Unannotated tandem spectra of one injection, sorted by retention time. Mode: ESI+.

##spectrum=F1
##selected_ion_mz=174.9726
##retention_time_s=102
115.067|552 126.030|562 138.954|448 152.034|291 152.953|479 156.954|489 156.972|468 159.099|354
174.971|999

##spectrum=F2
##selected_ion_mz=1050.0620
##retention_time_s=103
114.104|335 129.047|999 132.910|192 597.779|292 603.105|174 618.675|118 656.378|323 727.024|285
751.938|199 756.026|192 791.984|168 922.008|136 923.023|118 941.651|112 972.524|149 1005.947|242
1027.008|124

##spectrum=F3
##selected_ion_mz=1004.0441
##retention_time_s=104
107.963|480 154.097|500 165.865|450 807.405|69 807.445|118 835.316|372 943.912|294 943.987|999
945.025|255

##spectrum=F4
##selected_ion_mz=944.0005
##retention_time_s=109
180.095|206 361.901|282 389.194|259 461.773|214 498.496|427 540.729|244 578.730|214 592.758|328
632.224|198 649.750|297 677.970|221 692.826|183 696.755|229 731.582|267 734.676|183 794.136|168
855.671|175 897.717|214 922.008|191 923.773|236 928.547|191 943.993|999

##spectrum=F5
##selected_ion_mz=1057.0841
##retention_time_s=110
62.900|362 62.921|451 79.906|380 136.068|672 140.062|424 510.798|380 550.544|310 594.159|265
715.606|221 782.339|221 791.603|354 887.198|327 943.982|999 944.979|274 945.024|362 945.975|318
946.054|336 946.384|248 948.743|265 949.773|354 969.504|283 995.944|327

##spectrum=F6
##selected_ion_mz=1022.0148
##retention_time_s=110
321.923|378 675.107|243 716.693|42 733.915|252 747.909|227 822.120|386 832.500|336 864.502|235
885.811|235 943.056|285 944.006|999 944.934|227 944.992|277 948.639|269

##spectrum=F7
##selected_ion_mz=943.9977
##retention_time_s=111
240.198|203 332.846|210 414.475|308 417.829|330 449.748|240 586.735|135 598.695|240 602.783|98
608.602|203 630.754|158 646.087|203 647.677|255 659.702|278 685.704|195 727.986|83 728.802|113
744.191|188 772.760|255 871.052|188 902.004|158 933.916|173 944.000|999

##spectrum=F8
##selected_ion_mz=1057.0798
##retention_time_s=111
136.070|626 138.086|483 541.739|483 559.891|450 625.745|373 664.475|461 675.630|296 757.170|461
766.669|516 766.912|351 774.654|362 804.778|285 924.052|406 941.114|406 944.004|999 945.011|362
945.124|351 946.013|417 946.085|494 947.708|340 1021.969|307 1037.907|384

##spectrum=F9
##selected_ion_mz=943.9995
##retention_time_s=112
133.972|177 233.998|153 338.751|130 341.346|144 440.848|116 442.865|172 444.060|130 446.479|107
448.146|56 455.465|79 463.023|65 556.168|135 608.538|223 653.922|260 675.780|135 701.683|260
769.996|135 881.983|98 901.998|98 922.014|167 923.066|130 943.993|999

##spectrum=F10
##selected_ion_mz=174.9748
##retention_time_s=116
113.936|483 116.921|472 138.953|604 140.947|428 156.961|999 157.956|351

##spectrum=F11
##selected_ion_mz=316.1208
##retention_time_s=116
45.065|330 107.052|677 110.971|354 114.015|362 115.052|393 124.080|354 142.029|401 147.085|456
154.011|291 162.943|354 185.976|385 196.076|370 197.086|322 216.031|370 217.032|291 227.906|496
238.123|315 260.054|999 262.049|433 272.062|307 282.907|307 287.792|346

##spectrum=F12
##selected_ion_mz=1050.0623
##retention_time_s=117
114.098|453 129.048|999 130.059|371 136.070|463 162.188|51 457.050|237 468.500|412 541.794|227
721.619|288 748.949|299 811.449|299 850.781|371 885.675|175 923.017|227 943.970|268 972.468|144
1005.990|288

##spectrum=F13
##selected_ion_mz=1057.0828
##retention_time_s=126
114.102|197 133.029|292 136.075|532 207.989|248 309.195|255 550.918|321 554.423|248 578.802|248
647.803|306 668.653|182 676.023|204 688.704|292 782.245|328 838.639|175 901.962|197 943.863|190
943.984|999 945.001|802 949.712|197 951.541|219 1038.958|277 1039.939|226

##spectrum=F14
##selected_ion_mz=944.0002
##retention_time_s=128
135.004|133 197.887|85 339.833|68 406.708|106 510.843|85 534.716|157 543.701|194 564.318|68
565.941|160 641.744|116 657.975|102 677.976|58 679.900|106 684.620|68 690.717|123 746.381|126
749.920|153 753.052|136 789.980|95 826.630|112 941.615|95 943.990|999

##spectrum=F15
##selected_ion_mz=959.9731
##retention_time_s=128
64.073|119 546.782|738 555.497|642 650.730|880 660.996|642 689.671|999 957.987|738

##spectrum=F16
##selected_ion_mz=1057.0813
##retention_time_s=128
120.981|204 136.072|440 178.164|223 337.233|123 510.888|227 569.213|109 623.447|133 677.976|137
710.621|118 710.658|114 716.656|128 719.979|142 752.822|99 764.571|156 793.155|156 801.653|99
822.235|204 857.535|170 943.989|999 944.993|166 945.142|199 946.000|223

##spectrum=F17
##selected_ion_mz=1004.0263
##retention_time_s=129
250.864|193 297.333|44 548.734|210 670.703|219 716.192|149 751.676|237 787.694|350 799.784|456
940.119|263 943.723|237 943.995|999 945.008|324 948.866|140 949.351|166

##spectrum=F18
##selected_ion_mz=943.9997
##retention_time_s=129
158.953|188 193.995|204 287.965|215 293.357|149 331.000|237 400.864|171 414.208|342 424.471|326
460.790|177 468.832|138 498.511|226 509.975|315 523.663|182 559.246|166 582.750|188 590.763|243
595.241|204 723.990|221 757.455|166 801.608|171 879.951|193 943.991|999

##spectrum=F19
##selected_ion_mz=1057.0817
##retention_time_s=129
134.967|246 136.073|819 137.073|208 140.079|166 647.682|156 712.001|123 740.368|161 815.713|189
827.729|99 838.610|123 859.068|123 880.021|151 899.017|114 922.993|123 943.509|151 943.625|109
943.987|999 944.927|90 944.979|133 945.984|123 946.256|147 947.021|156

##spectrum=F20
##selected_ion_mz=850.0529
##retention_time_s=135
359.946|230 386.991|401 420.135|376 437.186|478 478.792|316 482.803|384 525.961|188 543.942|196
563.160|248 609.820|222 614.804|341 618.809|188 632.735|222 652.122|393 675.956|145 677.965|248
684.953|282 725.732|205 807.995|999 809.041|205 812.408|171 823.348|222

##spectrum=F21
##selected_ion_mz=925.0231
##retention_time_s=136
247.933|59 250.909|52 265.776|36 321.929|127 360.924|34 433.937|35 453.955|71 545.957|51
565.953|49 566.947|52 583.976|36 637.857|36 677.971|132 678.949|35 789.986|163 790.974|48
791.008|36 921.820|42 922.008|999 922.149|65 923.008|276 923.135|39

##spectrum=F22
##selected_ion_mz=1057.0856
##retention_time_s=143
136.073|329 562.584|162 604.715|198 677.939|126 744.979|149 757.061|216 778.670|216 861.603|149
899.519|158 943.989|999 944.956|338 945.009|382 945.779|175 945.979|103 945.995|140 947.402|103
975.961|158 977.904|126 977.983|162 1017.711|140 1021.912|162 1039.979|198

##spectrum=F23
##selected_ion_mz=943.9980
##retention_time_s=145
112.116|183 132.988|225 158.988|142 319.187|69 389.831|170 424.454|206 446.925|128 499.331|23
541.132|188 544.973|133 587.068|115 591.600|156 623.780|160 625.172|156 645.632|115 677.980|192
695.579|188 713.622|96 921.990|101 928.165|105 942.238|105 943.984|999

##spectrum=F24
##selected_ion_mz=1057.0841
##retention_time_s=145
132.988|319 136.074|891 154.082|313 549.401|187 597.638|144 653.739|169 682.724|120 690.816|229
767.127|180 779.642|289 806.959|253 809.998|132 831.868|132 875.994|235 902.805|175 943.988|999
944.114|211 944.194|169 944.953|361 945.003|530 945.968|223 946.440|180

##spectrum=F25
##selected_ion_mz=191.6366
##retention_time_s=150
54.035|552 96.083|593 107.959|437 114.090|999 122.961|364 152.953|603

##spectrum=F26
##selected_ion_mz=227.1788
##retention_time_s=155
63.084|129 96.081|217 114.089|999 118.968|207 131.083|300 138.971|191 140.971|150 141.955|186
147.999|310 153.052|274 156.967|114 184.995|233 211.060|233

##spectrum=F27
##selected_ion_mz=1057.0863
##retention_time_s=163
136.075|786 139.035|221 222.090|60 234.781|187 492.998|119 508.332|68 785.985|102 884.829|123
892.566|191 931.357|98 942.073|38 943.534|153 943.778|98 943.991|999 944.096|51 944.934|136
944.998|319 945.693|94 945.986|153 961.168|81 1039.947|85

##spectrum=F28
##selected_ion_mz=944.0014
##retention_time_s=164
293.868|336 316.763|406 373.931|336 378.881|396 386.764|307 427.334|287 453.941|396 455.125|366
488.910|406 498.507|406 602.196|485 620.692|366 670.677|406 706.139|396 711.656|554 728.673|386
736.069|534 774.681|297 817.789|346 819.321|336 871.786|435 943.994|999

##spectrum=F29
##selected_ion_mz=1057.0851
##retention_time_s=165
61.089|157 136.069|515 154.080|162 528.516|187 629.295|196 634.714|115 636.917|208 666.771|115
676.716|204 690.894|132 725.641|119 844.916|170 879.620|191 891.841|132 906.745|123 921.984|115
939.862|170 944.003|999 944.988|332 945.993|128 970.676|123 995.947|132

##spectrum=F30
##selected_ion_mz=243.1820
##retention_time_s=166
53.933|162 68.026|128 88.082|112 96.998|137 99.044|134 102.091|687 120.082|206 123.115|181
124.116|128 128.105|109 134.937|147 139.959|134 144.072|137 145.047|999 145.139|178 165.010|131
184.170|131 196.121|106 202.106|553 203.109|125 212.137|115 219.868|122

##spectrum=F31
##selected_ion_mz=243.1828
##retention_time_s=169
45.968|40 47.985|37 70.038|34 95.084|62 102.091|999 103.093|98 107.084|46 108.094|33
110.100|41 114.960|39 117.014|35 119.949|41 121.099|89 123.115|566 124.118|92 128.105|113
184.167|84 193.906|44 194.161|54 201.948|45

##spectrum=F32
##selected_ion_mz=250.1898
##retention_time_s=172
51.937|365 100.916|365 101.020|349 102.095|317 104.930|365 110.098|380 111.863|404 115.063|349
116.104|999 123.115|285 136.056|357 145.046|817 146.054|349 147.037|412 147.054|254 149.074|420
149.965|491 161.086|246 175.008|349 200.153|500 202.107|341 203.103|301

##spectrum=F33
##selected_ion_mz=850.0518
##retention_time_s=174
157.044|310 170.044|327 271.160|256 281.136|239 299.935|283 421.797|274 543.951|115 584.980|221
606.816|274 621.168|212 634.764|371 649.020|274 651.837|88 655.700|292 675.950|230 677.105|407
729.667|336 807.976|451 808.016|999 808.124|460 808.984|248 810.010|221

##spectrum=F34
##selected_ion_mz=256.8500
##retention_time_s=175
73.028|138 99.039|253 101.048|299 102.088|402 105.041|293 123.111|316 123.129|253 127.054|80
143.094|235 143.971|172 144.062|190 145.048|999 167.165|230 185.921|201 202.106|247 203.112|321
212.097|149

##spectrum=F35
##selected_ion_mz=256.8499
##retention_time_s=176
69.026|172 70.946|165 88.005|237 95.086|176 100.043|180 102.090|999 119.031|168 121.086|188
123.115|716 123.136|188 141.965|214 145.048|528 165.071|172 176.989|161 184.089|176 185.130|168
191.065|161 193.131|214 194.975|176 202.106|532 203.115|172 228.120|168

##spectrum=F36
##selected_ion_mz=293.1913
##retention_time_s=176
47.994|138 50.025|150 59.042|129 99.044|156 102.089|791 107.086|114 108.044|144 112.921|129
123.116|713 128.101|111 134.940|126 144.165|129 145.048|641 146.052|165 147.098|132 162.078|162
202.003|114 202.106|999 203.112|178 228.117|132 230.930|135 284.191|135

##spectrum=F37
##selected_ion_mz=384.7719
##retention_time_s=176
57.006|309 97.912|302 98.095|237 102.091|605 110.092|250 123.119|999 126.122|289 128.103|289
161.941|243 184.167|256 202.104|526 203.125|263 236.061|289 240.130|256 259.011|500 274.039|394
310.889|230 324.221|361 325.218|270 328.222|223 350.237|329 373.147|250

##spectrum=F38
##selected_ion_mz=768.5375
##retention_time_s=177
102.094|894 128.104|736 133.986|648 166.158|771 184.178|631 186.237|789 299.205|736 302.184|561
303.205|683 385.271|578 412.274|666 435.861|823 444.912|578 445.134|806 467.344|648 468.354|806
494.184|701 545.187|666 552.733|596 553.107|859 586.384|683 707.510|999

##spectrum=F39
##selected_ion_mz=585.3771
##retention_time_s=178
102.085|304 158.953|409 187.974|266 203.109|390 207.048|143 222.883|323 255.135|304 299.188|228
300.877|371 305.967|542 325.218|342 374.051|124 386.889|314 411.293|304 421.990|361 429.835|390
454.833|333 566.950|361 585.373|999

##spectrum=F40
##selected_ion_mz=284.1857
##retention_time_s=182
78.042|123 92.077|112 93.065|120 99.041|126 101.027|183 102.092|333 115.069|126 123.114|352
126.050|112 138.067|156 141.972|104 145.049|999 146.093|109 169.098|147 183.126|109 202.107|450
203.115|156 221.118|104 227.132|104 228.144|134 243.936|180 270.908|117

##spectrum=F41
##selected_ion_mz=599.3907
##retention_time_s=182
51.028|418 116.105|400 123.118|999 202.107|699 207.057|272 216.133|418 285.182|536 289.013|336
289.991|363 298.194|345 301.215|345 303.202|318 324.192|363 335.025|409 385.004|336 385.954|454
419.809|327 485.266|300 506.964|400 567.368|309 581.238|318 599.382|599

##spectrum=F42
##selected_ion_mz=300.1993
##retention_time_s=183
99.046|256 101.022|309 102.094|322 107.068|33 116.102|598 123.116|361 143.088|342 145.048|999
159.059|289 160.085|256 178.065|289 183.986|276 188.088|329 191.968|355 194.955|335 195.971|342
202.108|270 204.109|105 208.943|164 209.133|105 216.942|263 245.147|191

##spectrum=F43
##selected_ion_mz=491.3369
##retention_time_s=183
105.102|144 165.105|123 233.022|144 236.027|60 254.185|51 257.159|999 257.311|54 257.860|42
258.161|241 259.179|78 268.007|150 275.187|126 276.185|87 300.901|150 301.980|72 319.087|63
341.236|84 347.879|105 350.874|51 422.898|129 484.922|51 485.102|90

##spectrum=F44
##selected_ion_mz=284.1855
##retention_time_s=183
70.920|222 99.055|227 101.020|208 102.098|236 115.064|227 121.101|199 123.116|347 126.073|268
127.036|208 127.056|250 145.047|999 162.968|208 176.917|199 178.922|185 184.092|171 196.945|185
202.104|888 203.106|208 204.120|273 228.120|180 266.120|245 274.966|153

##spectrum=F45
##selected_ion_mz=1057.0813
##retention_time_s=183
128.954|174 136.071|999 195.887|180 242.121|209 318.156|296 438.849|290 456.166|163 484.361|343
529.693|174 645.607|238 684.678|186 731.007|261 749.136|232 757.236|197 766.786|226 922.009|285
923.075|197 934.239|296 943.994|732 944.963|151 945.023|168 946.012|151

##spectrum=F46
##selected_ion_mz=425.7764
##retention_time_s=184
123.113|201 125.147|191 134.977|215 143.089|260 162.075|353 184.128|274 189.061|196 200.066|220
202.106|999 223.097|225 245.149|211 284.179|206 285.182|176 288.979|211 297.688|274 298.194|240
324.217|446 341.251|181 367.226|211 367.253|171 367.279|245 385.270|250

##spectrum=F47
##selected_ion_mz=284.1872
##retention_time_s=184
82.014|153 91.054|128 93.052|165 95.085|142 98.062|148 99.045|142 101.024|224 102.093|148
110.981|128 111.096|139 121.101|162 122.941|119 123.116|363 127.132|133 128.106|210 140.983|145
143.093|582 145.047|999 146.050|122 156.100|156 202.105|905 203.110|335

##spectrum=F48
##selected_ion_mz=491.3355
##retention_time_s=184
55.932|44 156.018|221 219.874|177 226.919|167 240.902|177 240.982|182 257.159|999 257.982|197
258.169|212 313.206|221 314.920|79 316.363|192 333.039|128 341.872|226 363.012|34 369.885|197
390.173|212 435.889|113 446.790|153 472.295|128

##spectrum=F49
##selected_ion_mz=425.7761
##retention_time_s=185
101.021|294 123.114|999 123.138|235 143.097|305 145.047|251 145.895|246 156.105|267 162.082|240
184.129|331 189.982|235 194.111|256 202.105|951 203.106|379 224.983|267 228.118|347 245.146|320
285.183|556 285.686|310 286.174|224 297.688|497 327.221|240 336.875|246

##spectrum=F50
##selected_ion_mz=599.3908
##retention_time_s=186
102.092|999 119.125|478 123.116|797 124.120|563 128.108|478 159.064|627 166.150|393 202.102|659
216.122|404 245.140|404 298.197|776 298.975|351 325.006|436 328.066|436 346.240|521 367.985|351
385.039|414 385.266|404 416.215|361 443.154|361 507.968|372 567.357|372

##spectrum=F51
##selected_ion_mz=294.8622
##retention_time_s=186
55.991|284 99.044|633 102.094|319 105.063|290 115.037|272 123.115|999 128.108|278 141.148|301
143.090|343 145.051|887 158.030|260 159.966|260 162.098|372 166.121|260 202.105|881 227.133|544
240.016|296 242.015|284 245.145|443 246.998|561 248.022|360 256.018|266

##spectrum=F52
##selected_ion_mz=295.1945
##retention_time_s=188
82.992|291 99.045|206 102.025|244 102.090|324 103.087|197 110.106|220 115.073|291 116.036|211
123.119|999 143.091|539 145.045|291 156.095|230 158.976|216 159.065|394 169.090|286 170.077|225
170.101|230 202.106|835 216.123|319 244.010|258 245.152|417 285.195|220

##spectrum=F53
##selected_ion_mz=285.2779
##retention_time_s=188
53.020|530 102.089|407 123.116|725 126.055|336 127.007|345 128.061|416 133.098|442 143.092|513
145.047|999 155.073|310 160.859|283 182.096|283 184.903|239 188.979|566 202.104|804 203.109|513
212.923|283 216.048|230 228.117|318 229.128|354 245.153|195 249.039|292

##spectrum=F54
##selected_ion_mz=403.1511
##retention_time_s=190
98.100|101 155.097|88 159.064|97 196.975|103 211.072|88 212.049|111 227.029|168 244.007|97
246.002|166 259.012|107 259.894|107 260.021|445 261.013|92 262.006|101 263.019|97 284.010|88
348.027|109 356.932|94 388.123|999 389.122|124 390.125|120 403.147|134

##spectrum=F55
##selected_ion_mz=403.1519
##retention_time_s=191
98.095|140 120.072|81 124.109|166 126.132|143 198.046|66 227.032|87 228.048|96 247.918|74
247.987|94 259.008|130 260.015|678 261.024|149 262.004|116 262.048|68 273.124|81 370.122|68
371.119|218 373.113|79 388.127|999 389.128|100 390.126|112 403.149|234

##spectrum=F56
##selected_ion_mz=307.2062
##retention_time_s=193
44.911|119 99.043|231 108.086|127 115.041|205 116.105|999 117.137|119 123.116|763 139.014|127
142.120|249 142.129|138 145.048|521 159.065|296 162.078|122 170.956|132 176.097|130 189.056|127
200.144|140 202.107|872 216.124|283 228.122|148 253.902|119 284.184|125

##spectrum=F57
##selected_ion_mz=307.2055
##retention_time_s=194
77.027|259 77.872|333 89.007|281 99.044|259 100.048|318 102.093|318 115.036|688 116.106|999
123.115|777 134.111|281 145.000|259 145.046|481 146.066|377 158.024|229 189.075|377 201.863|259
202.089|318 202.115|303 202.137|311 206.027|229 216.124|303 242.936|274

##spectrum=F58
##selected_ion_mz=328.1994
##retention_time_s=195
100.046|357 102.091|357 114.074|374 115.039|341 123.118|357 124.118|357 130.112|349 143.091|357
145.049|910 146.820|374 159.064|739 162.070|382 166.127|366 178.093|439 202.105|999 216.112|382
220.962|422 229.143|333 245.168|487 248.891|341 250.152|382 268.760|455

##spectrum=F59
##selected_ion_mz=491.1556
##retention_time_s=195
107.966|236 121.044|313 145.050|252 198.081|527 199.079|263 202.103|269 213.072|252 213.101|999
214.103|461 216.118|291 266.123|269 286.181|247 295.044|736 296.048|395 297.048|362 299.208|252
301.143|230 305.050|648 306.052|230 308.028|274 314.860|313 450.132|230

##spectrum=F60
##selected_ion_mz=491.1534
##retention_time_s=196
170.082|106 173.086|111 198.077|323 213.100|999 214.103|176 226.922|166 254.023|116 278.924|106
279.047|114 285.195|122 289.030|109 293.026|186 295.046|261 296.051|111 297.051|241 298.077|122
305.043|243 307.035|122 308.185|124 311.187|109 361.284|122 491.152|179

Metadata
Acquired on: maXis
Run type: standard
Extract: methanol
Dose: 10 µM
Study: NIH Pharmacologically Active Library
